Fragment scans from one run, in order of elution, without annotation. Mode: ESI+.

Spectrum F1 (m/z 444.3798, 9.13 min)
444.374:100 315.181:52 59.063:45 250.179:33 185.126:28 427.297:24 427.381:19 384.219:18 399.270:14 189.163:13 250.210:11 384.248:5 57.073:3 217.014:3 209.116:3

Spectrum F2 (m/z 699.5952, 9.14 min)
699.595:100 601.517:26 579.535:25 654.666:13 369.353:10 370.358:8 620.991:5 468.407:5 505.410:4 537.507:3 367.325:3 686.635:3 579.566:2 59.067:2 648.588:1 120.961:1 119.081:1 426.327:1 425.302:1 59.074:1

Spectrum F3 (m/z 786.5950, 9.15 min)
786.597:100 358.218:23 184.074:14 165.091:2 603.533:1

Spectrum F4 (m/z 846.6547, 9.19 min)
788.609:100 623.503:51 527.407:25 195.036:23 184.073:23 525.392:22 499.380:19 829.636:14 161.133:12 787.564:6 518.491:5 339.289:5 547.375:5 549.399:4 787.607:4 575.518:4 788.689:4 575.407:3 625.514:3 811.624:3 829.705:3 811.694:3 263.165:2

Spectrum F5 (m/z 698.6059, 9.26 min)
369.351:100 698.601:87 640.628:12 367.336:9 647.582:8 360.354:6 663.593:5 680.606:4 161.134:3 243.211:3 135.117:2 147.117:2 259.244:2

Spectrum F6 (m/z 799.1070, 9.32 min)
411.046:100 217.017:51 605.072:32 575.501:29 799.104:16 499.377:11 527.411:7 780.706:5 576.506:5 393.034:4 780.731:3 161.132:2 549.483:2 518.505:2

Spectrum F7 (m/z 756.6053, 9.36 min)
756.601:100 696.584:20 337.240:16 184.074:7 355.256:3 397.287:2 721.621:2 416.323:1 674.620:1 195.034:1 381.265:1

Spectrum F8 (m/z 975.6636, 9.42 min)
195.036:100 975.662:99 116.968:6 781.560:5

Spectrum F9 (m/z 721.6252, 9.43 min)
721.621:100 59.063:12 421.360:2 580.537:1 580.519:1 686.649:1 663.567:1

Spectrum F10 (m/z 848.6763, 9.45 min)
848.676:100 625.515:18 527.410:17 549.400:5 501.397:4 831.652:4 161.131:3 575.412:2 339.287:2 790.612:2 789.522:1 520.507:1 813.641:1 577.499:1 287.236:1 264.266:1 525.405:1 203.183:1 263.165:1 313.271:1 574.479:1 563.505:1 265.259:1 59.063:1 269.224:1 549.500:1 529.423:1 790.649:1

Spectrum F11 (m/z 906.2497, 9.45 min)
906.252:100 429.090:37 355.070:14 281.051:9 341.017:9 221.084:7 846.461:7 503.104:5 59.064:5 870.765:3 184.076:3 239.091:3 623.513:3 355.094:3 651.156:2 415.049:2 400.975:2 369.115:2 889.648:1

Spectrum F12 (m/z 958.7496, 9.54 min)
958.752:100 649.519:26 647.505:24 941.715:7 623.506:6 613.481:6 671.498:4 941.746:4 900.742:3 881.559:3 764.586:2 900.711:2 367.271:2 637.472:1 645.485:1 615.512:1 611.477:1 599.502:1 661.473:1 898.553:1 621.473:1 923.757:1 851.511:1 59.062:1 643.479:1 604.540:1 237.089:1 203.186:1

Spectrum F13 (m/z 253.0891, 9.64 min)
195.036:100 116.968:70 59.063:44 253.090:12 134.978:5 114.950:3 88.937:2 152.988:2

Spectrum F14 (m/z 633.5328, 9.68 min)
633.533:100 59.062:31 195.031:11 570.180:5

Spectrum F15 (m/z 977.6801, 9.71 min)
195.035:100 783.573:77 977.680:48 782.583:24 184.075:15 871.685:11 917.540:10 59.071:8 116.968:7 895.684:7 872.661:7

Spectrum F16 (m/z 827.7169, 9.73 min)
604.537:100 528.413:43 603.534:33 527.408:23 526.396:7 161.132:5 530.429:5 525.396:4 529.429:3

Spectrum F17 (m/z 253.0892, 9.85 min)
195.037:100 116.968:60 59.064:39 134.979:6 88.937:3 114.953:3 152.989:2

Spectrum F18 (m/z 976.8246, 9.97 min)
976.826:100 782.566:38 100.113:7 184.073:4 597.489:4 599.503:3 894.729:3 959.731:2 601.512:2 573.484:2 891.667:2 587.500:2 824.686:2 595.473:2 600.505:1 941.836:1 623.503:1 610.449:1 923.539:1 916.693:1 959.823:1 577.520:1 959.896:1 958.865:1 913.825:1 665.549:1 782.688:1 647.488:1

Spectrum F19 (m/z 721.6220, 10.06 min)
721.622:100 59.063:10 704.635:7 580.522:6 580.546:5 689.600:5 369.368:2 315.204:2

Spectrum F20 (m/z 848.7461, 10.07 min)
848.753:100 831.711:23 575.488:11 551.496:9 576.504:7 550.483:6 577.505:6 553.505:5 574.488:4 552.502:4 549.479:3 573.472:3 548.473:2 578.515:2 59.063:2 831.774:2 263.199:1 547.459:1 579.520:1 545.450:1 846.034:1 602.519:1 603.526:1 519.414:1 605.525:1 521.473:1 603.505:1 601.512:1

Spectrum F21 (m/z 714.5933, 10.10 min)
369.353:100 367.328:13 215.180:5 257.232:4 219.214:3 147.115:3 568.506:3 175.148:2 229.190:2 147.121:2 243.205:2

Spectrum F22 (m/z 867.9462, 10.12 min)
579.526:100 580.524:81 563.790:48 553.503:43 577.518:42 535.481:37 573.489:37 552.489:36 561.490:32 575.508:30 564.794:29 607.557:26 578.524:19 554.527:19 537.498:19 611.898:17 578.543:16 551.498:14 606.548:13 595.465:13 559.476:13 552.518:13 550.505:13 549.462:13 549.509:13 809.592:11 808.577:11 561.508:10

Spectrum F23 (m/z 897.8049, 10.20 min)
576.507:100 575.504:63 880.746:52 624.508:36 600.507:30 598.491:20 578.523:20 599.504:15 626.522:14 623.503:13 602.522:12 577.519:11 597.487:11 287.237:8 313.274:6 625.518:6 574.489:6 601.518:6 862.737:5 550.487:5 269.226:5 337.274:5 203.180:5 288.240:5 604.539:4 339.289:4 894.886:4 314.277:4

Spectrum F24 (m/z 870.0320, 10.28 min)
549.478:100 551.496:95 599.505:90 575.508:77 313.275:73 597.495:57 549.512:51 598.606:50 577.530:49 603.532:46 596.475:46 311.251:44 853.749:43 853.713:32 575.491:32 523.461:29 597.473:28 573.478:25 535.462:24 537.482:22 598.578:19 577.491:19 574.606:19 571.467:19 570.548:19 852.783:18 535.484:18 252.261:17

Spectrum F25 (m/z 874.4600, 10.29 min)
576.508:100 577.512:86 600.509:81 601.513:75 575.500:70 857.752:58 574.493:44 578.524:34 579.527:27 599.505:25 602.523:23 603.527:21 573.489:16 856.748:12 839.737:8 263.238:4 261.222:4 871.969:4 262.225:3 313.275:2 339.289:2 264.241:2

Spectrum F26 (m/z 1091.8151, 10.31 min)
237.084:100 195.037:15 1091.829:11 877.724:3

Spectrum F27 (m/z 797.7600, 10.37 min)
524.477:100 523.473:49 552.508:47 551.504:21

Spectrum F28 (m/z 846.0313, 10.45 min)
546.566:100 828.812:37 787.603:36 252.270:15 184.078:14 572.595:11 252.262:7 600.612:6 574.486:3

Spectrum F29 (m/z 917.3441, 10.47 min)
612.887:100 917.348:81 613.894:74 611.883:17 614.900:10

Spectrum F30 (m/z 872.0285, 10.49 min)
572.571:100 600.606:44 599.499:42 575.489:30 574.589:27 250.254:26 813.636:18 598.583:14 598.491:13 575.513:13 813.670:13 551.499:12 577.513:12 855.726:11 854.737:11 854.850:11 550.488:10 573.483:10 854.804:9 252.267:8 600.518:7 598.604:7 578.562:6 572.480:6 552.503:5 577.542:5 573.516:5 537.479:5

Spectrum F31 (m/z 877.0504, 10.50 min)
577.512:100 603.526:98 576.507:84 602.523:82 579.525:80 578.522:77 575.504:30 859.767:26 601.520:24 605.541:16 604.539:12 873.966:4 841.756:4 263.238:3 265.251:3 264.241:3 574.490:2

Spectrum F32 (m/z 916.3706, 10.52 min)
611.879:100 612.886:89 613.892:34 610.870:10 614.895:4

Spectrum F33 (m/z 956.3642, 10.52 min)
956.362:100 611.880:10 612.881:10 59.064:7 939.810:5 613.893:5 100.114:3 762.591:2 761.570:2 921.889:2 601.525:2 603.531:2 578.511:1 953.736:1 613.869:1 953.787:1 673.514:1 674.498:1 920.880:1

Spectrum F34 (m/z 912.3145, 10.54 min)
912.315:100 608.860:22 607.851:19 609.865:19 591.533:19 610.872:15 611.873:9 894.875:7 613.515:6 905.770:6 625.515:5 894.848:5 612.890:4 895.761:4 613.885:4 589.523:3 639.538:3 614.614:3 264.269:3 627.536:3 603.543:2 877.763:2 905.732:2 606.838:2 630.613:2 565.516:2 611.502:2 339.286:2

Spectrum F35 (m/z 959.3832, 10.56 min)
959.379:100 59.063:6 603.535:4 651.531:3 649.509:3 605.547:3 605.564:2 577.538:1 551.496:1 601.515:1 649.537:1 941.781:1 901.789:1

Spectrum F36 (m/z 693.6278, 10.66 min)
371.359:100 370.355:83 693.628:48 372.362:35 369.352:24 676.592:3 162.136:2 161.133:2 149.130:2 260.247:2

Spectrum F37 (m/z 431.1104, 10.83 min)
237.084:100 195.036:66 116.968:16 431.110:8 134.980:4

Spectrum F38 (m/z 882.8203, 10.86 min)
882.830:100 608.560:17 580.530:17 581.535:17 609.564:13 579.527:13 607.558:11 582.544:10 583.546:7 578.522:4 606.553:3 605.546:3 577.515:3 553.510:2 552.507:2 551.497:1

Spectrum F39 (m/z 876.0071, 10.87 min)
576.506:100 602.524:90 578.522:66 577.517:58 575.503:51 601.519:39 603.536:22 602.623:19 604.534:19 858.856:13 858.744:9 574.587:8 858.886:7 858.781:6 576.612:5 574.490:3 872.970:3 589.546:3 265.247:3

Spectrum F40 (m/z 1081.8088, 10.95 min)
195.036:100 1021.943:16 369.347:15 116.968:8 867.825:5 184.081:5 370.364:4 370.351:4 685.450:3 986.715:3 866.807:3 369.373:3

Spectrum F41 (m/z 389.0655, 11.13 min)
195.036:100 116.968:29 371.055:17 389.065:7 134.979:4 152.989:2

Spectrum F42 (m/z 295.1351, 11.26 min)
237.083:100 195.036:94 116.968:45 134.979:7 295.136:4 152.989:3

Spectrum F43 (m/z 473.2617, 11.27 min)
195.036:100 237.082:97 473.266:70 279.092:21 116.968:20 59.064:17 412.968:5 437.160:4 134.977:4 456.278:3 152.991:3 279.149:3 415.187:3 388.211:2 217.018:2

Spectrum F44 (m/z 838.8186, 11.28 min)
565.550:100 626.994:19 537.518:18 551.497:18 593.591:13 579.535:12 537.490:8 780.552:8 821.807:6 778.610:4 593.534:4 184.075:4 538.501:4 495.428:4 564.503:3 773.540:3 821.862:3 761.495:3 821.767:3 791.535:2 627.031:2 779.583:2 821.026:2

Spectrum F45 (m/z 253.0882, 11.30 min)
195.036:100 116.968:78 59.063:45 253.089:12 134.978:5 152.988:4 114.952:3 88.937:3

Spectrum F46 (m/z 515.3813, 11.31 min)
515.385:100 59.063:20 195.035:19 237.082:18 455.002:12 454.959:10 455.011:7 116.965:6 217.013:3 498.468:3 57.071:1

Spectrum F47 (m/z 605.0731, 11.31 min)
217.017:100 411.049:96 605.071:10 409.729:5 412.042:2

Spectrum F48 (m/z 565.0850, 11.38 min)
371.055:100 195.036:25 329.007:17 565.086:8 310.996:6 268.947:3 116.968:3 353.053:2

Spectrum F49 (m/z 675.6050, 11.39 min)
675.605:100 640.631:26 360.354:6 673.425:4 184.072:3 307.258:2 481.390:2 338.338:2 481.349:2 369.357:1 195.036:1 296.192:1 657.608:1 615.388:1 326.236:1 550.026:1 307.281:1 596.223:1 369.338:1 369.347:1

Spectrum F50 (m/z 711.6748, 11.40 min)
711.673:100 676.449:29 59.062:26 694.447:23 369.352:13 217.017:12 195.032:11 412.420:8 370.351:7 237.077:6 550.516:5 676.423:4 475.320:3 411.064:3 368.249:3 296.189:2 116.970:2

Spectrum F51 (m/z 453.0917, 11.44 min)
259.065:100 453.095:32 217.018:31 332.956:4 217.105:2

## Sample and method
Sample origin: Homo sapiens
Treatment: before aromatase inhibitor therapy
Clinical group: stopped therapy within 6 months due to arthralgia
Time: baseline
Method: positive mode
Material: serum
Study: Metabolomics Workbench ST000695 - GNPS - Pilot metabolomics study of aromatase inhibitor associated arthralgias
